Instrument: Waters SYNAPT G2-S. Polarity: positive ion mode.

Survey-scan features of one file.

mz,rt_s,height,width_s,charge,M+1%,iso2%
331.129,66,8.7e2,15,-,-,-
124.991,66,8.3e2,35,-,-,-
261.092,66,7.9e2,23,-,-,-
235.080,66,4.9e2,20,-,-,-
213.123,71,1.8e3,16,-,-,-
236.016,71,1.4e3,16,-,-,-
168.030,71,1.4e3,23,-,-,-
353.084,71,1.2e3,20,-,-,-
227.140,71,1.1e3,13,-,-,-
163.087,71,6.6e2,15,-,-,-
230.103,74,2.3e3,20,-,-,-
249.056,74,1.9e3,23,-,-,-
288.119,74,1.9e3,12,-,-,-
270.108,74,1.9e3,13,-,-,-
310.100,74,1.8e3,16,-,-,-
269.111,74,1.8e3,16,-,-,-
198.075,74,1.4e3,16,-,-,-
267.076,74,1.2e3,16,-,-,-
140.046,74,6.5e2,28,-,-,-
413.264,74,5.5e2,44,-,-,-
142.098,79,2.8e3,20,-,-,-
136.062,79,2.8e3,21,-,-,-
367.063,79,2.7e3,25,-,-,-
365.174,79,2.0e3,20,-,-,-
238.959,79,1.3e3,13,-,-,-
167.082,79,1.2e3,16,-,-,-
182.045,79,8.5e2,16,-,-,-
406.095,79,5.2e2,36,-,-,-
193.930,79,5.2e2,33,-,-,-
110.009,79,3.3e2,20,-,-,-
196.097,82,2.4e3,16,-,-,-
136.931,82,2.3e3,36,-,-,-
370.050,82,2.2e3,12,-,-,-
229.031,82,1.7e3,40,-,-,-
156.139,82,1.6e3,16,-,-,-
185.092,82,1.6e3,23,-,-,-
253.116,82,1.3e3,20,-,-,-
217.017,82,1.2e3,20,-,-,-
185.042,82,1.1e3,16,-,-,-
173.044,82,8.4e2,25,-,-,-
141.959,82,5.4e2,28,-,-,-
406.168,82,5.0e2,15,-,-,-
181.010,82,4.8e2,23,-,-,-
311.122,82,4.5e2,28,-,-,-
215.972,82,4.4e2,20,-,-,-
176.032,82,4.2e2,23,-,-,-
215.054,82,4.1e2,28,-,-,-
218.082,87,2.1e3,12,-,-,-
108.045,87,1.4e3,15,-,-,-
143.003,87,9.5e2,12,-,-,-
234.043,87,8.9e2,16,-,-,-
171.063,87,7.6e2,28,-,-,-
240.977,87,6.7e2,15,-,-,-
235.049,87,6.2e2,20,-,-,-
115.070,87,6.2e2,15,-,-,-
237.018,87,5.8e2,15,-,-,-
200.128,87,5.4e2,36,-,-,-
187.058,90,2.7e3,23,1,13,-
148.040,90,2.5e3,33,-,-,-
379.085,90,1.8e3,32,-,-,-
269.160,90,1.4e3,28,-,-,-
273.059,90,1.4e3,32,-,-,-
190.046,90,1.2e3,20,-,-,-
300.052,90,1.2e3,16,-,-,-
136.049,90,6.2e2,23,-,-,-
217.070,90,4.7e2,20,-,-,-
357.104,94,2.8e3,36,-,-,-
145.050,94,2.7e3,20,-,-,-
121.065,94,2.3e3,15,-,-,-
279.094,94,2.2e3,74,-,-,-
341.047,94,1.8e3,20,-,-,-
167.033,94,1.6e3,32,-,-,-
143.034,94,1.6e3,28,-,-,-
112.076,94,1.6e3,32,-,-,-
243.073,94,1.3e3,15,-,-,-
195.912,94,1.1e3,41,-,-,-
359.036,94,9.8e2,12,-,-,-
190.933,94,5.4e2,25,-,-,-
151.922,94,5.3e2,20,-,-,-
303.986,94,4.9e2,28,-,-,-
309.082,94,3.7e2,20,-,-,-
157.076,99,2.9e3,12,-,-,-
125.071,99,2.5e3,25,-,-,-
158.061,99,2.4e3,16,-,-,-
267.004,99,2.1e3,12,-,-,-
322.039,99,2.0e3,20,-,-,-
215.103,99,1.4e3,20,-,-,-
289.090,99,1.1e3,12,-,-,-
123.056,99,1.1e3,15,-,-,-
155.082,99,9.1e2,28,-,-,-
113.964,99,8.9e2,56,-,-,-
137.988,99,8.2e2,41,-,-,-
209.044,102,2.9e3,41,-,-,-
187.108,107,2.6e3,52,-,-,-
222.075,107,2.5e3,49,-,-,-
210.075,107,2.1e3,37,-,-,-
135.031,107,1.6e3,12,-,-,-
180.102,110,2.8e3,34,-,-,-
253.117,110,2.7e3,37,-,-,-
378.079,110,2.1e3,32,-,-,-
137.071,110,2.0e3,13,-,-,-
140.070,110,1.6e3,35,-,-,-
224.092,110,1.6e3,34,-,-,-
199.058,110,1.6e3,13,-,-,-
220.062,110,1.6e3,24,-,-,-
178.123,110,1.6e3,20,-,-,-
237.087,110,1.3e3,24,-,-,-
206.081,110,1.3e3,49,-,-,-
264.086,115,2.5e3,21,-,-,-
189.090,115,2.5e3,69,-,-,-
183.065,115,2.5e3,41,-,-,-
194.118,115,2.4e3,17,-,-,-
210.113,115,2.3e3,37,-,-,-
178.087,115,2.2e3,29,-,-,-
126.055,115,2.2e3,17,-,-,-
124.076,115,2.1e3,20,-,-,-
241.068,115,1.9e3,12,-,-,-
234.077,115,1.7e3,49,-,-,-
135.044,115,1.6e3,17,-,-,-
215.140,115,1.6e3,25,-,-,-
241.119,115,1.5e3,32,-,-,-
368.098,115,1.4e3,25,-,-,-
138.065,115,1.3e3,29,-,-,-
212.091,119,2.6e3,41,-,-,-
218.081,119,2.0e3,32,-,-,-
273.116,119,1.9e3,24,-,-,-
413.105,119,1.8e3,24,-,-,-
222.113,119,1.5e3,58,-,-,-
281.150,122,2.1e3,37,-,-,-
340.147,122,2.1e3,29,-,-,-
342.104,122,1.8e3,25,-,-,-
341.123,122,1.8e3,32,-,-,-
111.044,122,1.5e3,24,-,-,-
204.066,127,2.8e3,24,-,-,-
306.135,127,1.8e3,29,-,-,-
345.114,127,1.8e3,32,-,-,-
234.113,127,1.6e3,20,-,-,-
437.105,127,1.2e3,25,-,-,-
253.068,131,2.9e3,37,-,-,-
119.049,131,2.9e3,20,-,-,-
276.084,131,2.7e3,46,-,-,-
109.065,131,2.6e3,32,-,-,-
439.121,131,2.2e3,17,-,-,-
211.094,131,2.2e3,49,-,-,-
409.110,131,1.7e3,20,-,-,-
443.151,131,1.6e3,54,-,-,-
351.068,136,2.7e3,20,-,-,-
159.117,136,2.7e3,29,-,-,-
165.091,136,2.6e3,61,-,-,-
227.088,136,2.5e3,37,-,-,-
235.059,136,2.5e3,20,-,-,-
205.122,136,2.4e3,25,-,-,-
313.125,136,2.3e3,17,-,-,-
369.115,136,2.2e3,34,-,-,-
161.096,136,1.9e3,29,-,-,-
157.103,136,1.7e3,32,-,-,-
175.112,136,1.6e3,45,-,-,-
151.112,136,1.3e3,54,-,-,-
148.076,139,1.8e3,42,-,-,-
207.138,139,1.6e3,29,-,-,-
209.153,139,1.5e3,44,-,-,-
187.076,139,8.5e2,37,-,-,-
327.177,144,9.6e2,45,-,-,-
385.109,148,2.8e3,24,-,-,-
467.188,148,2.4e3,42,-,-,-
183.101,148,2.0e3,66,-,-,-
253.105,148,1.7e3,77,-,-,-
225.148,148,1.6e3,41,-,-,-
179.107,148,1.4e3,45,-,-,-
290.140,148,1.4e3,45,-,-,-
182.058,148,1.1e3,69,-,-,-
393.115,151,2.9e3,12,-,-,-
174.055,151,2.5e3,58,-,-,-
339.105,151,2.5e3,25,-,-,-
371.131,151,2.4e3,45,-,-,-
469.203,151,2.2e3,42,-,-,-
262.108,151,2.0e3,41,-,-,-
328.118,151,1.5e3,20,-,-,-
195.101,151,1.5e3,45,-,-,-
351.142,151,1.4e3,54,-,-,-
325.163,151,1.3e3,44,-,-,-
219.101,151,9.1e2,90,-,-,-
291.120,156,2.1e3,29,-,-,-
283.152,156,2.0e3,17,-,-,-
161.060,156,1.9e3,53,-,-,-
177.091,156,1.3e3,45,-,-,-
429.171,156,1.3e3,29,-,-,-
277.142,156,8.8e2,72,-,-,-
123.117,156,8.7e2,81,-,-,-
131.086,160,2.8e3,57,-,-,-
263.089,160,2.4e3,49,-,-,-
253.141,160,2.2e3,17,-,-,-
281.137,160,1.1e3,25,-,-,-
453.170,160,1.0e3,82,-,-,-
137.096,164,2.7e3,37,-,-,-
153.055,164,2.4e3,17,-,-,-
355.173,164,2.2e3,37,-,-,-
445.167,164,2.2e3,25,-,-,-
399.165,164,1.7e3,44,-,-,-
355.135,164,8.4e2,42,-,-,-
